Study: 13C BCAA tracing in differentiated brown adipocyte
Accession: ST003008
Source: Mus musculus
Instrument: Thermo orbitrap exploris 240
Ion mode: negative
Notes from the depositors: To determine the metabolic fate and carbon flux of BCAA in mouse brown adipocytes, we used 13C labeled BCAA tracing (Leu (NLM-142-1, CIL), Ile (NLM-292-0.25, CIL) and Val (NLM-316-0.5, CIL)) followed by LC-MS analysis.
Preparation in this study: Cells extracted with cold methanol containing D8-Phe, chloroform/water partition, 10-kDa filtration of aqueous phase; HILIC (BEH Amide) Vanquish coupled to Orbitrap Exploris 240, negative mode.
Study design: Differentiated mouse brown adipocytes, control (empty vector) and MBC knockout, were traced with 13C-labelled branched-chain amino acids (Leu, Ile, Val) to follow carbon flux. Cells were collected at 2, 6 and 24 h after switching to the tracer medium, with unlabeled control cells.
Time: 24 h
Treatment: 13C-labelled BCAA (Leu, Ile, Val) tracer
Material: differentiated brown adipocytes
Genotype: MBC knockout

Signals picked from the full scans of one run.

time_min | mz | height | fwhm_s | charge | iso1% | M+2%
6.58 | 146.966 | 8.9e5 | 7 | - | - | -
6.59 | 74.025 | 5.4e5 | 3 | - | - | -
6.59 | 265.083 | 2.0e5 | 5 | - | - | -
6.60 | 101.981 | 1.3e5 | 11 | - | - | -
6.62 | 309.040 | 1.9e5 | 5 | 1 | 18 | -
6.62 | 193.035 | 1.6e5 | 10 | - | - | -
6.62 | 154.947 | 1.5e5 | 7 | - | - | -
6.62 | 120.029 | 1.4e5 | 11 | - | - | -
6.62 | 123.902 | 1.3e5 | 12 | - | - | -
6.62 | 173.957 | 9.9e4 | 12 | 1 | 15 | -
6.62 | 159.002 | 8.7e4 | 3 | - | - | -
6.63 | 116.929 | 2.6e5 | 17 | - | - | -
6.63 | 94.981 | 2.1e5 | 6 | - | - | -
6.63 | 292.016 | 1.8e5 | 7 | - | - | -
6.63 | 232.979 | 1.4e5 | 12 | - | - | -
6.63 | 247.990 | 1.4e5 | 3 | - | - | -
6.63 | 196.994 | 1.3e5 | 12 | - | - | -
6.63 | 521.102 | 1.1e5 | 3 | - | - | -
6.63 | 150.042 | 9.6e4 | 6 | - | - | -
6.63 | 232.925 | 9.1e4 | 11 | - | - | -
6.63 | 246.059 | 8.6e4 | 12 | - | - | -
6.63 | 195.906 | 8.5e4 | 12 | - | - | -
6.63 | 114.936 | 7.8e4 | 6 | - | - | -
6.63 | 296.099 | 7.4e4 | 7 | - | - | -
6.63 | 174.955 | 6.8e4 | 9 | - | - | -
6.64 | 194.906 | 5.8e5 | 8 | - | - | -
6.64 | 398.178 | 9.1e4 | 7 | - | - | -
6.64 | 313.931 | 8.4e4 | 12 | - | - | -
6.64 | 395.178 | 7.6e4 | 6 | - | - | -
6.66 | 172.958 | 1.0e6 | 8 | - | - | -
6.66 | 235.954 | 2.4e5 | 12 | - | - | -
6.67 | 302.073 | 2.2e5 | 6 | - | - | -
6.67 | 170.043 | 7.9e4 | 3 | - | - | -
6.69 | 147.021 | 1.0e6 | 4 | - | - | -
6.69 | 248.999 | 3.2e5 | 4 | 1 | 15 | 10
6.69 | 166.996 | 3.2e5 | 4 | 1 | 13 | 13
6.69 | 331.003 | 1.3e5 | 4 | 1 | 17 | -
6.69 | 288.992 | 1.2e5 | 5 | - | - | -
6.69 | 370.994 | 1.1e5 | 4 | - | - | -
6.69 | 315.081 | 8.2e4 | 12 | - | - | -
6.69 | 413.005 | 7.9e4 | 4 | 1 | 28 | -
6.69 | 229.992 | 7.6e4 | 3 | - | - | -
6.69 | 152.986 | 7.3e4 | 2 | - | - | -
6.69 | 227.937 | 7.2e4 | 4 | - | - | -
6.69 | 145.018 | 7.2e4 | 3 | - | - | -
6.69 | 436.966 | 6.6e4 | 4 | - | - | -
6.70 | 73.057 | 1.1e6 | 3 | 1 | 8 | -
6.70 | 115.040 | 3.7e5 | 5 | - | - | -
6.70 | 71.050 | 1.0e5 | 3 | - | - | -
6.70 | 116.043 | 8.3e4 | 3 | - | - | -
6.71 | 166.062 | 2.0e5 | 7 | - | - | -
6.71 | 335.067 | 9.6e4 | 4 | - | - | -
6.71 | 143.035 | 8.9e4 | 5 | - | - | -
6.73 | 228.064 | 1.4e5 | 3 | - | - | -
6.73 | 203.056 | 9.7e4 | 3 | - | - | -
6.73 | 272.883 | 6.6e4 | 12 | - | - | -
6.74 | 164.039 | 2.7e5 | 6 | - | - | -
6.74 | 262.955 | 7.9e4 | 12 | - | - | -
6.77 | 112.986 | 7.0e5 | 6 | - | - | -
6.78 | 167.044 | 4.2e5 | 3 | 1 | 17 | 14
6.78 | 331.050 | 1.7e5 | 8 | - | - | -
6.78 | 286.102 | 1.2e5 | 7 | - | - | -
6.78 | 308.099 | 1.0e5 | 5 | 1 | 16 | -
6.78 | 189.088 | 9.1e4 | 3 | - | - | -
6.78 | 413.053 | 8.9e4 | 8 | 1 | 31 | -
6.80 | 481.164 | 5.6e5 | 3 | 1 | 33 | -
6.80 | 249.047 | 4.2e5 | 7 | 1 | 15 | 12
6.80 | 188.056 | 4.1e5 | 3 | - | - | -
6.80 | 291.131 | 4.1e5 | 2 | - | - | -
6.80 | 119.035 | 4.1e5 | 21 | - | - | -
6.80 | 319.027 | 3.8e5 | 5 | 1 | 10 | 10
6.80 | 395.116 | 3.7e5 | 4 | 1 | 29 | 26
6.80 | 309.068 | 3.4e5 | 7 | 1 | 17 | 15
6.80 | 190.063 | 2.9e5 | 3 | - | - | -
6.80 | 335.095 | 2.5e5 | 4 | 1 | 29 | 22
6.80 | 128.035 | 2.2e5 | 4 | - | - | -
6.80 | 161.009 | 1.9e5 | 4 | - | - | -
6.80 | 483.171 | 1.9e5 | 2 | - | - | -
6.80 | 563.167 | 1.5e5 | 2 | - | - | -
6.80 | 417.098 | 1.4e5 | 5 | 1 | 32 | 28
6.80 | 477.119 | 1.4e5 | 5 | 1 | 27 | -
6.80 | 503.146 | 1.2e5 | 2 | - | - | -
6.80 | 357.076 | 1.0e5 | 4 | - | - | -
6.80 | 146.059 | 9.9e4 | 4 | - | - | -
6.80 | 125.036 | 9.8e4 | 3 | - | - | -
6.80 | 329.087 | 9.8e4 | 3 | - | - | -
6.80 | 651.222 | 8.9e4 | 2 | - | - | -
6.80 | 203.021 | 8.6e4 | 5 | - | - | -
6.80 | 317.127 | 8.0e4 | 2 | - | - | -
6.80 | 129.058 | 7.3e4 | 4 | - | - | -
6.80 | 314.110 | 7.2e4 | 2 | - | - | -
6.80 | 361.074 | 7.1e4 | 4 | - | - | -
6.81 | 112.986 | 7.3e5 | 8 | - | - | -
6.81 | 218.150 | 3.4e5 | 4 | - | - | -
6.81 | 215.140 | 2.3e5 | 4 | - | - | -
6.81 | 499.101 | 8.0e4 | 5 | 1 | 34 | -
6.81 | 128.055 | 7.9e4 | 4 | - | - | -
6.81 | 202.073 | 7.8e4 | 7 | - | - | -
6.82 | 74.025 | 4.8e5 | 7 | - | - | -
6.82 | 289.040 | 1.4e5 | 8 | 1 | 17 | 13
6.82 | 391.071 | 1.3e5 | 7 | 1 | 26 | 16
6.82 | 179.038 | 1.2e5 | 6 | - | - | -
6.84 | 272.087 | 4.3e5 | 4 | 1 | 16 | 12
6.85 | 189.013 | 5.3e5 | 4 | - | - | -
6.85 | 278.001 | 3.2e5 | 5 | - | - | -
6.85 | 186.038 | 2.3e5 | 4 | - | - | -
6.85 | 231.060 | 1.8e5 | 3 | - | - | -
6.85 | 203.029 | 1.1e5 | 5 | - | - | -
6.85 | 111.020 | 1.0e5 | 100 | - | - | -
6.85 | 245.075 | 7.1e4 | 4 | - | - | -
6.88 | 182.997 | 2.9e5 | 4 | - | - | -
6.88 | 131.046 | 2.0e5 | 5 | - | - | -
6.88 | 197.033 | 1.5e5 | 3 | - | - | -
6.89 | 145.051 | 2.4e5 | 4 | - | - | -
6.91 | 103.031 | 7.0e5 | 4 | - | - | -
6.91 | 117.019 | 6.5e5 | 6 | - | - | -
6.91 | 295.043 | 2.9e5 | 4 | 1 | 9 | 8
6.91 | 205.009 | 1.6e5 | 4 | 1 | 24 | -
6.91 | 139.038 | 1.5e5 | 4 | - | - | -
6.91 | 245.002 | 1.0e5 | 4 | - | - | -
6.91 | 317.025 | 8.3e4 | 4 | - | - | -
6.91 | 142.012 | 7.2e4 | 5 | - | - | -
6.92 | 214.049 | 8.2e4 | 3 | - | - | -
6.92 | 146.994 | 6.7e4 | 4 | - | - | -
6.93 | 200.054 | 7.6e4 | 14 | - | - | -
6.96 | 146.966 | 8.0e5 | 6 | - | - | -
6.96 | 172.958 | 5.8e5 | 12 | - | - | -
6.96 | 143.991 | 1.1e5 | 14 | - | - | -
6.96 | 221.004 | 8.2e4 | 3 | - | - | -
6.96 | 99.009 | 7.5e4 | 6 | - | - | -
6.96 | 272.883 | 6.8e4 | 5 | - | - | -
6.98 | 154.062 | 5.1e5 | 5 | - | - | -
6.98 | 73.030 | 4.6e5 | 27 | 1 | 8 | 4
6.98 | 131.035 | 3.0e5 | 4 | - | - | -
6.98 | 104.007 | 1.8e5 | 4 | - | - | -
6.99 | 179.038 | 1.4e5 | 11 | - | - | -
6.99 | 324.051 | 1.1e5 | 3 | - | - | -
7.00 | 242.080 | 8.0e5 | 3 | 1 | 9 | -
7.00 | 112.986 | 6.8e5 | 4 | - | - | -
7.00 | 330.077 | 6.0e5 | 3 | 1 | 18 | 3
7.00 | 188.056 | 5.1e5 | 3 | - | - | -
7.00 | 253.010 | 3.9e5 | 4 | - | - | -
7.00 | 398.119 | 3.7e5 | 3 | 1 | 13 | -
7.00 | 573.220 | 1.8e5 | 3 | - | - | -
7.00 | 480.123 | 1.4e5 | 4 | - | - | -
7.00 | 400.099 | 1.4e5 | 3 | - | - | -
7.00 | 420.101 | 1.3e5 | 3 | - | - | -
7.00 | 302.101 | 1.2e5 | 4 | - | - | -
7.00 | 338.099 | 1.2e5 | 3 | - | - | -
7.00 | 171.006 | 1.2e5 | 4 | - | - | -
7.00 | 190.063 | 9.9e4 | 3 | - | - | -
7.00 | 319.091 | 9.0e4 | 3 | - | - | -
7.00 | 504.084 | 8.7e4 | 3 | - | - | -
7.00 | 274.992 | 8.3e4 | 3 | - | - | -
7.00 | 317.002 | 7.8e4 | 3 | - | - | -
7.00 | 352.058 | 7.1e4 | 3 | - | - | -
7.02 | 193.035 | 9.7e5 | 4 | 1 | 8 | -
7.02 | 172.958 | 7.5e5 | 3 | - | - | -
7.02 | 147.029 | 5.6e5 | 3 | - | - | -
7.02 | 232.979 | 1.1e5 | 9 | - | - | -
7.02 | 129.019 | 7.9e4 | 3 | - | - | -
7.03 | 179.056 | 3.0e5 | 7 | - | - | -
7.03 | 235.954 | 3.0e5 | 8 | - | - | -
7.03 | 313.931 | 9.6e4 | 3 | - | - | -
7.03 | 236.953 | 8.4e4 | 9 | - | - | -
7.06 | 318.077 | 8.6e5 | 3 | - | - | -
7.06 | 404.104 | 1.9e5 | 10 | 1 | 27 | -
7.06 | 169.012 | 1.8e5 | 3 | - | - | -
7.06 | 333.018 | 1.4e5 | 3 | - | - | -
7.06 | 229.033 | 1.2e5 | 3 | - | - | -
7.06 | 506.136 | 9.2e4 | 2 | - | - | -
7.06 | 443.140 | 8.7e4 | 3 | - | - | -
7.07 | 340.058 | 3.8e5 | 2 | - | - | -
7.07 | 305.023 | 3.5e5 | 5 | - | - | -
7.07 | 251.015 | 3.1e5 | 3 | - | - | -
7.07 | 103.040 | 2.0e5 | 5 | - | - | -
7.07 | 173.093 | 1.9e5 | 3 | - | - | -
7.07 | 202.071 | 1.8e5 | 6 | - | - | -
7.07 | 282.034 | 1.7e5 | 7 | - | - | -
7.07 | 85.029 | 1.7e5 | 6 | - | - | -
7.07 | 135.981 | 1.6e5 | 5 | - | - | -
7.07 | 406.129 | 1.4e5 | 4 | - | - | -
7.07 | 260.980 | 1.4e5 | 5 | - | - | -
7.07 | 381.009 | 1.2e5 | 7 | - | - | -
7.07 | 227.005 | 7.5e4 | 5 | - | - | -
7.09 | 325.125 | 1.0e6 | 3 | 1 | 20 | -
7.09 | 284.099 | 1.0e6 | 3 | 1 | 8 | -
7.09 | 366.109 | 1.0e6 | 4 | - | - | -
7.09 | 547.169 | 9.3e5 | 3 | - | - | -
7.09 | 195.051 | 9.2e5 | 5 | 1 | 6 | -
7.09 | 298.114 | 8.5e5 | 3 | 1 | 16 | -
7.09 | 222.062 | 8.2e5 | 4 | - | - | -
7.09 | 283.030 | 7.4e5 | 4 | - | - | -
7.09 | 87.009 | 7.2e5 | 3 | - | - | -
7.09 | 217.003 | 6.9e5 | 16 | 1 | 12 | -
7.09 | 200.033 | 5.5e5 | 3 | - | - | -
7.09 | 193.035 | 4.8e5 | 5 | - | - | -
7.09 | 341.108 | 4.8e5 | 3 | - | - | -
7.09 | 246.981 | 4.1e5 | 7 | - | - | -
7.09 | 201.026 | 4.0e5 | 35 | - | - | -
